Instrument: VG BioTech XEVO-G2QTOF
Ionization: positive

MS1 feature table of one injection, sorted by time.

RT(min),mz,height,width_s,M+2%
5.83,552.219,2.5e2,7,-
5.83,121.100,2.5e2,54,-
5.83,523.257,1.8e2,28,-
5.83,95.084,1.7e2,19,-
5.83,455.269,1.3e2,12,-
5.86,171.103,5.7e2,17,-
5.86,453.260,5.2e2,14,-
5.86,267.175,3.0e2,19,-
5.86,405.245,2.8e2,6,-
5.86,270.227,1.8e2,15,-
5.86,541.282,1.6e2,10,-
5.86,139.109,1.6e2,15,-
5.88,407.298,3.6e2,11,-
5.88,277.216,2.0e2,23,-
5.90,301.178,7.0e2,6,-
5.90,1073.492,6.2e2,5,-
5.90,525.277,5.2e2,8,-
5.90,450.240,4.2e2,8,-
5.90,602.268,3.1e2,12,-
5.90,525.255,1.8e2,8,-
5.92,570.236,3.2e2,10,-
5.92,151.076,2.5e2,12,-
5.92,147.932,2.1e2,9,-
5.92,183.143,1.9e2,6,-
5.92,436.258,1.2e2,10,-
5.95,439.273,3.2e2,9,-
5.95,1037.500,1.7e2,7,-
5.99,423.253,3.9e2,6,-
5.99,457.297,3.4e2,7,-
5.99,201.164,3.3e2,6,-
5.99,163.039,1.8e2,7,-
5.99,130.964,1.2e2,15,-
6.00,459.314,3.3e2,6,-
6.00,535.286,3.1e2,10,-
6.00,600.296,2.4e2,5,-
6.00,186.955,2.0e2,5,-
6.00,535.216,1.8e2,3,-
6.00,625.257,1.4e2,5,-
6.00,443.314,4.5e2,3,-
6.00,690.375,4.4e2,4,-
6.00,707.378,3.7e2,3,-
6.00,707.349,2.7e2,3,-
6.00,541.259,2.6e2,5,-
6.00,647.307,2.3e2,5,-
6.00,209.151,1.4e2,4,-
6.01,673.366,4.1e2,3,-
6.01,691.373,3.9e2,5,-
6.01,241.197,3.3e2,4,-
6.01,710.399,2.7e2,4,-
6.01,805.343,2.4e2,2,-
6.01,130.968,1.8e2,6,-
6.01,147.117,1.8e2,8,-
6.01,530.322,1.7e2,7,-
6.01,421.269,1.4e2,6,-
6.01,185.135,1.2e2,6,-
6.02,707.363,4.6e2,4,-
6.02,708.376,2.9e2,5,-
6.02,501.308,2.1e2,4,-
6.03,449.236,4.7e2,3,-
6.03,765.365,1.8e2,9,-
6.03,543.274,1.4e2,2,-
6.03,123.118,1.3e2,3,-
6.03,539.273,3.6e2,3,-
6.03,546.312,3.3e2,3,-
6.03,300.168,3.1e2,2,-
6.03,588.338,2.1e2,5,-
6.03,610.276,1.9e2,3,-
6.04,691.364,4.3e2,5,-
6.04,1006.502,3.2e2,4,-
6.04,270.230,2.4e2,4,-
6.04,317.175,2.3e2,3,-
6.04,135.117,1.7e2,5,-
6.05,541.220,6.3e2,3,-
6.05,281.155,5.1e2,3,-
6.05,689.350,3.0e2,4,-
6.05,184.986,1.8e2,3,-
6.05,585.234,1.3e2,4,-
6.05,102.013,1.3e2,5,-
6.06,303.232,5.3e2,3,-
6.06,170.088,4.1e2,2,-
6.06,501.325,2.6e2,4,-
6.06,193.124,2.5e2,2,-
6.06,305.244,1.9e2,4,-
6.06,534.216,1.8e2,3,-
6.06,159.118,1.7e2,3,-
6.06,451.239,1.3e2,3,-
6.06,533.226,5.8e2,2,-
6.06,381.138,2.3e2,6,-
6.06,288.238,2.1e2,3,-
6.08,283.165,2.1e2,2,-
6.08,211.132,5.4e2,4,-
6.08,541.229,2.3e2,1,-
6.08,339.106,2.3e2,2,-
6.08,537.235,2.0e2,3,-
6.08,548.342,1.7e2,2,-
6.08,425.164,1.6e2,3,-
6.08,553.300,1.3e2,1,-
6.08,609.264,3.7e2,2,-
6.08,191.143,2.5e2,2,-
6.08,487.280,1.5e2,3,-
6.08,85.029,1.3e2,3,-
6.09,533.217,5.7e2,2,-
6.09,112.017,4.5e2,3,-
6.09,621.360,2.8e2,2,-
6.09,281.159,2.6e2,2,-
6.09,536.244,2.5e2,2,-
6.09,151.112,2.3e2,2,-
6.09,585.337,2.0e2,2,-
6.09,497.274,1.8e2,4,-
6.09,167.069,1.5e2,2,-
6.09,231.051,3.3e2,9,-
6.09,567.231,3.1e2,1,-
6.09,153.126,2.1e2,1,-
6.09,299.160,1.9e2,1,-
6.09,209.155,1.9e2,2,-
6.09,149.133,1.8e2,4,-
6.09,553.232,1.8e2,1,-
6.09,767.383,1.6e2,1,-
6.09,149.930,1.5e2,9,-
6.09,183.138,1.2e2,3,-
6.09,303.235,4.7e2,1,-
6.09,765.379,2.6e2,1,-
6.09,469.262,2.6e2,4,-
6.09,110.020,2.5e2,2,-
6.09,201.167,1.9e2,1,-
6.09,690.355,1.8e2,2,-
6.09,261.219,1.8e2,1,-
6.09,195.137,1.7e2,1,-
6.10,750.385,3.0e2,1,-
6.10,271.239,2.9e2,2,-
6.10,305.249,2.6e2,3,-
6.10,531.205,2.5e2,1,-
6.10,405.280,2.2e2,1,-
6.10,283.207,1.2e2,2,-
6.10,283.174,3.3e2,2,-
6.10,603.349,2.4e2,3,-
6.10,616.375,2.0e2,2,-
6.10,139.078,1.9e2,1,-
6.10,205.158,1.7e2,1,-
6.10,604.356,1.6e2,2,-
6.10,145.102,1.3e2,5,-
6.10,588.347,4.6e2,1,-
6.10,443.318,3.8e2,1,-
6.10,175.146,2.9e2,1,-
6.10,553.310,2.6e2,5,-
6.10,621.371,2.5e2,1,-
6.10,135.115,2.3e2,1,-
6.10,149.130,2.2e2,2,-
6.10,440.290,2.2e2,5,-
6.10,233.189,2.1e2,3,-
6.10,173.131,2.0e2,2,-
6.11,158.003,4.7e2,9,-
6.11,270.233,2.4e2,1,-
6.11,161.132,2.1e2,2,-
6.11,537.246,2.1e2,2,-
6.11,169.974,1.8e2,1,-
6.11,453.280,1.5e2,2,-
6.11,611.168,1.4e2,2,-
6.11,439.281,3.9e2,4,-
6.11,305.244,3.3e2,2,-
6.11,303.227,3.2e2,1,-
6.11,289.252,2.2e2,4,-
6.11,543.286,1.6e2,1,-
6.11,639.245,3.3e2,4,-
6.11,471.268,2.7e2,1,-
6.11,184.985,2.3e2,6,-
6.11,610.266,2.0e2,2,-
6.11,135.118,1.8e2,4,-
6.11,283.201,1.5e2,2,-
6.11,603.364,1.5e2,2,-
6.11,501.247,1.4e2,1,-
6.11,207.133,1.3e2,3,-
6.11,143.043,1.2e2,4,-
6.11,609.278,4.3e2,2,-
6.11,325.110,3.3e2,1,-
6.11,175.150,2.1e2,6,-
6.11,365.148,2.0e2,1,-
6.11,121.101,1.8e2,4,-
6.11,163.059,1.6e2,1,-
6.11,190.959,1.4e2,4,-
6.11,288.244,1.2e2,1,-
6.12,271.246,4.8e2,2,-
6.12,201.163,3.7e2,10,-
6.12,487.268,2.0e2,1,-
6.12,128.949,1.4e2,1,-
6.12,609.271,4.5e2,3,-
6.12,157.998,3.5e2,1,-
6.12,535.299,2.9e2,2,-
6.12,130.007,2.4e2,4,-
6.12,357.316,2.0e2,1,-
6.12,193.159,1.9e2,2,-
6.12,691.378,1.8e2,1,-
6.12,583.322,1.8e2,3,-
6.12,571.324,1.7e2,1,-
6.12,548.307,1.7e2,1,-
6.12,638.247,1.6e2,2,-
6.12,421.272,1.5e2,3,-
6.12,640.265,1.5e2,1,-
6.12,123.117,1.4e2,3,-
6.12,453.262,5.4e2,6,-
